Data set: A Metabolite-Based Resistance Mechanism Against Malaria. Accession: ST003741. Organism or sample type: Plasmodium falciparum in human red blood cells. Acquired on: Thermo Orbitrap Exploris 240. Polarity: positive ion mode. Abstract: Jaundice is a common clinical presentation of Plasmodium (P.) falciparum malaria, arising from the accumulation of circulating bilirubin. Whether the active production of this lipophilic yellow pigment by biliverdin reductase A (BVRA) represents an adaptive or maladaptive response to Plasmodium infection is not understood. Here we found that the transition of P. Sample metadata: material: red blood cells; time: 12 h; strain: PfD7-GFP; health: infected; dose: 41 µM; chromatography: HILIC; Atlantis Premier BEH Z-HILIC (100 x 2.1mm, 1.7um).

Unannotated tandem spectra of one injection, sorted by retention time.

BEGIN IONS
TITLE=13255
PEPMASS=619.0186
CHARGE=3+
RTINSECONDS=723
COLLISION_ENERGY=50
354.0040 835
467.6448 981
1731.6071 999
END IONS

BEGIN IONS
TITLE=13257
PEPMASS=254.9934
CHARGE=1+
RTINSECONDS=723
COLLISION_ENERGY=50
74.0371 460
155.9984 690
162.9822 562
164.9978 999
183.0088 979
END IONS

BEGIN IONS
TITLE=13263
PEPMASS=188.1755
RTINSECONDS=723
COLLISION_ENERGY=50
69.8925 611
114.0917 745
126.9191 659
171.1499 999
188.1779 676
END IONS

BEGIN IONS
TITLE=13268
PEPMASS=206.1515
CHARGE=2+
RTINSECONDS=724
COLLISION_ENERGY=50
58.0651 397
60.0809 99
60.3226 30
70.0650 171
72.0074 35
84.0807 355
99.4085 31
183.1852 37
184.1569 52
206.1517 999
241.1558 107
314.0291 29
END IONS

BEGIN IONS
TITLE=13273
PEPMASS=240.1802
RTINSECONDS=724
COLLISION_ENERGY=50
72.8781 549
98.9891 587
166.0290 999
168.0444 687
END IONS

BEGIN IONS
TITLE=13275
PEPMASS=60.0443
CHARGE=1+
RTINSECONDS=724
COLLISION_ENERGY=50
42.0337 12
43.0178 356
60.0443 999
END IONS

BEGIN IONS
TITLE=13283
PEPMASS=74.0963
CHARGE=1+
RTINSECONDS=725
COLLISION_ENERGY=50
46.0651 103
74.0964 999
END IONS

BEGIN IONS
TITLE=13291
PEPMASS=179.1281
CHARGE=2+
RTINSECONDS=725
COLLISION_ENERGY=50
59.9471 451
67.0544 380
70.0649 365
71.5370 352
84.0807 999
100.0483 309
130.1509 400
145.1026 309
179.1278 407
220.8042 338
END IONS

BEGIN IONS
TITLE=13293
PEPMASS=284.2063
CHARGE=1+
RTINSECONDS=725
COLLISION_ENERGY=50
61.6627 850
76.4123 837
88.2076 782
94.1166 904
120.1492 778
137.4883 999
155.5128 725
164.9938 800
END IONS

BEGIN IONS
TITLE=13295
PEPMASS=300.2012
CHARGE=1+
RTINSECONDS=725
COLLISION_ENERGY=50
55.7099 946
73.8844 999
END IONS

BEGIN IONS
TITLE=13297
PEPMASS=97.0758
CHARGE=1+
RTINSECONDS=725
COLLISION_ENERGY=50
44.2719 87
51.8107 96
63.1435 94
64.9062 102
70.8550 98
95.0134 123
97.0758 999
END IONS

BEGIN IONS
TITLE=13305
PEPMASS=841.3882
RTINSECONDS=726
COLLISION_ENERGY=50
540.6091 999
END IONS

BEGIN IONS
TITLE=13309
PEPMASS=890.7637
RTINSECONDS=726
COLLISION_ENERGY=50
626.6314 415
890.7729 999
END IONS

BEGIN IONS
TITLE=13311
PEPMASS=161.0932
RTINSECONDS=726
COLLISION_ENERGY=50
59.9860 117
91.0707 106
114.0845 999
115.0882 375
141.1482 124
161.0932 185
END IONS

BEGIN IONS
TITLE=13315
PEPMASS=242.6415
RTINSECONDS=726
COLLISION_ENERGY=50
58.0652 870
84.0806 999
88.0397 947
96.9360 527
222.8009 575
END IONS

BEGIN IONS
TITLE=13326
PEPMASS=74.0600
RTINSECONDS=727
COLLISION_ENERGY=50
46.0651 999
74.0602 57
END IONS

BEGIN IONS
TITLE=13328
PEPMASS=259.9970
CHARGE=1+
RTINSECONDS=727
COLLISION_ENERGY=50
57.0636 465
84.0807 843
100.0759 500
170.0025 999
END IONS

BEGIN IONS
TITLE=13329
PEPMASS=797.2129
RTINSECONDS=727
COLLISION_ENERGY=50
834.5450 914
1615.6283 959
2067.9636 885
2086.0464 999
END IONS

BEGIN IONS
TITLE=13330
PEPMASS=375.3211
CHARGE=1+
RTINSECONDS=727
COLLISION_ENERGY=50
58.6693 895
64.3951 999
84.5561 839
END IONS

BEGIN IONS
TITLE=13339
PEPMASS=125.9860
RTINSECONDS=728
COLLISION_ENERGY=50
84.9597 620
95.3057 601
107.4044 548
108.0446 999
END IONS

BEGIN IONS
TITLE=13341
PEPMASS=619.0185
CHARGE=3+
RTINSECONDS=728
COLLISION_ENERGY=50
166.6318 813
310.9785 891
558.9698 999
END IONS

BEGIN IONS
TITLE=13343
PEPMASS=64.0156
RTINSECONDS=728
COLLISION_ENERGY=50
40.9888 874
42.0137 911
46.3882 999
49.6187 968
END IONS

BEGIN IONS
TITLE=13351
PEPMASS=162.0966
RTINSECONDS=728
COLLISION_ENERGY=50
86.0656 26
87.0736 97
98.0613 64
100.0770 78
115.0879 999
162.0968 161
END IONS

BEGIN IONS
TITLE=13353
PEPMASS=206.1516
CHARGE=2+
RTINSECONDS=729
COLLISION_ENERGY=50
58.0651 317
60.0809 94
65.4086 41
70.0652 150
84.0807 290
85.0330 42
90.9279 41
128.1072 52
138.0919 63
153.0184 46
183.0093 55
184.1549 42
206.1519 999
241.1551 147
277.9478 40
398.3220 40
END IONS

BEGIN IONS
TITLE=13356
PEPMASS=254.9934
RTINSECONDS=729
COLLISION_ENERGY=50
56.0821 323
132.0202 437
155.9971 439
164.9982 877
183.0088 999
217.1098 428
END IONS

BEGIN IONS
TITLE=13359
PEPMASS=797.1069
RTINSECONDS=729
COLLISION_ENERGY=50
406.7883 999
END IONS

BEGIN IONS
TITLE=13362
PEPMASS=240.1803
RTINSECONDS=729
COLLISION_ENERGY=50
52.4671 590
70.9021 533
96.5432 538
166.0286 999
197.3800 588
218.9532 556
END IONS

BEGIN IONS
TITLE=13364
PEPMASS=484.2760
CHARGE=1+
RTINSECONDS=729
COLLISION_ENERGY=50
58.0649 710
84.0806 999
221.2793 152
484.2781 850
END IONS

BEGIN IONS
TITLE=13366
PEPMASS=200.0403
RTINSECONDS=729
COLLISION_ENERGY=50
131.3125 839
143.4739 885
168.9663 999
191.5941 791
200.0408 992
END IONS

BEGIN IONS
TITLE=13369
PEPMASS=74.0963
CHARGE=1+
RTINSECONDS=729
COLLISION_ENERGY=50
46.0651 110
74.0964 999
END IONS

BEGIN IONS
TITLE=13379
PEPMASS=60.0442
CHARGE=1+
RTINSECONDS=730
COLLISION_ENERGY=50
42.0338 15
43.0178 374
60.0443 999
END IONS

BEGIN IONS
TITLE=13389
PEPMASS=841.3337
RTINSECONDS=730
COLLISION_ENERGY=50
674.7615 973
759.1885 999
END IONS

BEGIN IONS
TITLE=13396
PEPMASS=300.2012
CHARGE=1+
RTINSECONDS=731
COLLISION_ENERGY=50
57.5731 911
63.5422 999
85.0908 839
133.0876 896
END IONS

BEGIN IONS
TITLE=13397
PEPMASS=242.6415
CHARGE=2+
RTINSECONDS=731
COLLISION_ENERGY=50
58.0650 683
67.0544 137
74.0238 216
74.6863 83
76.0656 85
84.0806 999
88.0391 559
98.0785 130
117.9875 91
134.0447 219
153.6127 204
185.1287 214
195.1504 117
216.2639 89
240.1717 421
242.6434 145
306.2185 308
307.2227 84
351.2397 134
360.5866 88
369.2548 103
387.4699 94
END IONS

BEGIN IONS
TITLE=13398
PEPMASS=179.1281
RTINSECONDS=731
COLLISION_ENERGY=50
47.6812 681
70.0651 810
70.2729 670
83.4648 723
84.0806 999
97.2463 737
113.1239 755
136.7335 839
155.7193 827
END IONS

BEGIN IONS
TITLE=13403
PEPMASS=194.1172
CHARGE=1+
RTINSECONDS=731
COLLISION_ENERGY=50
58.0651 229
107.0493 175
135.0439 999
194.1176 631
END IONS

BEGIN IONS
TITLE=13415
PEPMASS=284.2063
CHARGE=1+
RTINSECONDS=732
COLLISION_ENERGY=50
50.3933 751
50.5177 792
65.8084 762
170.2158 799
190.1008 858
228.4231 999
END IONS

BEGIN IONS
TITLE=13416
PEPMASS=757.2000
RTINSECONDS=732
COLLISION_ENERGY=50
84.0805 587
86.0961 645
110.0714 999
120.0809 375
525.7222 373
633.4437 355
END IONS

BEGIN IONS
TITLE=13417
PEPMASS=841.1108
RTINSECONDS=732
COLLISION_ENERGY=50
919.0424 722
1051.6394 738
1085.2645 809
2294.2268 999
2903.4551 855
END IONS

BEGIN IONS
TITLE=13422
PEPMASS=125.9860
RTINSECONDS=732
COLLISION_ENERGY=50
48.2305 520
53.5287 457
83.0161 487
103.3866 599
108.0445 999
123.8375 503
END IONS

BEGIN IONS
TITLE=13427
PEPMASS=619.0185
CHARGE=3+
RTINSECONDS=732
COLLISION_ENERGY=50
242.2799 999
295.4625 915
981.8898 848
END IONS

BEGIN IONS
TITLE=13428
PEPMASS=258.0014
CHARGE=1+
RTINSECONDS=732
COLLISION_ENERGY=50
96.8137 446
103.7794 459
130.8978 419
168.0065 999
176.6706 404
228.4185 657
END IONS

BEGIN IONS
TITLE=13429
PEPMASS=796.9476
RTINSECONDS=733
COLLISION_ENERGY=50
1788.9382 999
2284.5068 885
2575.9241 984
END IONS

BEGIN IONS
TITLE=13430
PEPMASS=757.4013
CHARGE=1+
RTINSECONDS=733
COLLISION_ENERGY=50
84.0809 580
110.0715 999
129.1024 472
159.8936 554
169.0133 501
266.2802 489
283.8583 513
END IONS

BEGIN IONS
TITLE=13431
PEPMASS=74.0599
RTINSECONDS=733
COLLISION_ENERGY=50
46.0651 999
74.0600 49
END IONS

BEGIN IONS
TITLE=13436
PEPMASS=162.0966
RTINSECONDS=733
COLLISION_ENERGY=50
86.0662 25
87.0737 103
98.0614 71
100.0771 67
115.0880 999
162.0966 149
END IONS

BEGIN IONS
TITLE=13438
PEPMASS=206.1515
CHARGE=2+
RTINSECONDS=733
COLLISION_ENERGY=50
58.0651 322
60.0808 71
70.0652 147
84.0810 323
120.6788 56
123.7424 65
132.7529 59
136.1333 50
149.0091 62
189.3066 54
206.1519 999
241.1558 102
280.9287 58
END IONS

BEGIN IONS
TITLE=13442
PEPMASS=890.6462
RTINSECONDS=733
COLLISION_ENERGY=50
403.5090 752
410.9966 763
419.7614 879
432.8310 742
465.7558 830
478.7037 695
496.4796 771
528.0482 924
534.9063 718
582.4532 725
597.5633 999
615.2146 864
640.0897 847
647.2095 856
665.9648 768
668.8248 740
703.5450 705
738.8443 843
799.8817 739
812.7053 842
857.4134 937
860.9724 792
END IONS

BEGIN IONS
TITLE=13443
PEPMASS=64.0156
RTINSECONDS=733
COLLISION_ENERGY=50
44.6534 739
51.6459 999
END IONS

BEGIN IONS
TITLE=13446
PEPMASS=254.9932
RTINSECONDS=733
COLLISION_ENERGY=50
75.5338 999
94.5722 956
114.9717 957
155.9983 976
END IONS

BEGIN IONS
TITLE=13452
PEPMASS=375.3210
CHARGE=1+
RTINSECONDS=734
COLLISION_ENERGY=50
78.7897 811
125.6758 824
160.3039 741
277.4027 936
302.2457 999
END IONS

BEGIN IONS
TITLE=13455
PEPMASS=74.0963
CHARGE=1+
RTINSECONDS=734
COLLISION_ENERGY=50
46.0651 117
74.0964 999
END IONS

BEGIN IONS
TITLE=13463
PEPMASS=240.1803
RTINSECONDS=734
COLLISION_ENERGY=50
55.5868 830
60.2125 838
77.9576 869
85.3655 823
112.5839 999
166.1497 887
204.9403 983
END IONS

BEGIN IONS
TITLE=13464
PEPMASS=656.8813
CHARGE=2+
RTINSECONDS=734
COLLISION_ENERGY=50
161.6499 835
163.3363 947
228.5985 831
229.3172 931
790.4291 999
1002.8493 991
END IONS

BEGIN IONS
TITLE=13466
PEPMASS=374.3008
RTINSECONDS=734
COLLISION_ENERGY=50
72.4484 945
85.5041 893
132.2371 934
145.6431 999
254.5370 851
END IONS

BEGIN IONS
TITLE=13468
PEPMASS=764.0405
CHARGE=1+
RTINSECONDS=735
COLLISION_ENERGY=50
97.0290 282
136.0614 999
283.9637 439
387.7928 141
405.4975 148
717.9086 138
755.5452 155
END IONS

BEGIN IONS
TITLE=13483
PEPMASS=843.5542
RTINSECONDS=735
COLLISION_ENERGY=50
110.0717 999
114.0716 342
121.9980 327
340.8373 365
END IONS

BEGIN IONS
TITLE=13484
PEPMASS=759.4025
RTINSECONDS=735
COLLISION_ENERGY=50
110.0711 999
154.2677 651
END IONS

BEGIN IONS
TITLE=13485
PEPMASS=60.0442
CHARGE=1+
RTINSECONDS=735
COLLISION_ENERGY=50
41.3318 11
42.0338 14
43.0178 376
51.9629 11
60.0443 999
END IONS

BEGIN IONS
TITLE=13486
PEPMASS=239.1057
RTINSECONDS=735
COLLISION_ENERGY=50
85.5284 170
89.0598 749
126.6624 165
131.1178 354
239.1077 999
END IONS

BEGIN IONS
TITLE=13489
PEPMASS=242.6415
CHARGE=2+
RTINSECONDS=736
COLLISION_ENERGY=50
58.0651 794
59.6196 69
67.0544 220
70.0652 82
74.0236 116
81.5296 71
84.0807 999
88.0392 702
98.0786 212
116.0341 84
134.0449 325
153.6131 289
185.1284 250
195.1496 158
197.0197 75
197.6450 144
240.1699 499
242.6416 308
306.2173 447
334.2094 89
351.2392 122
369.2490 132
END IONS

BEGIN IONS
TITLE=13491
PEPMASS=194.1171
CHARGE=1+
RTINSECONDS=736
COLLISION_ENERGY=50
58.0651 306
107.0495 228
135.0438 999
194.1174 533
END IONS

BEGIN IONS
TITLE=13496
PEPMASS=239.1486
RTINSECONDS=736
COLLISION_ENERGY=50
70.0652 542
89.0599 999
131.1176 668
133.0858 420
END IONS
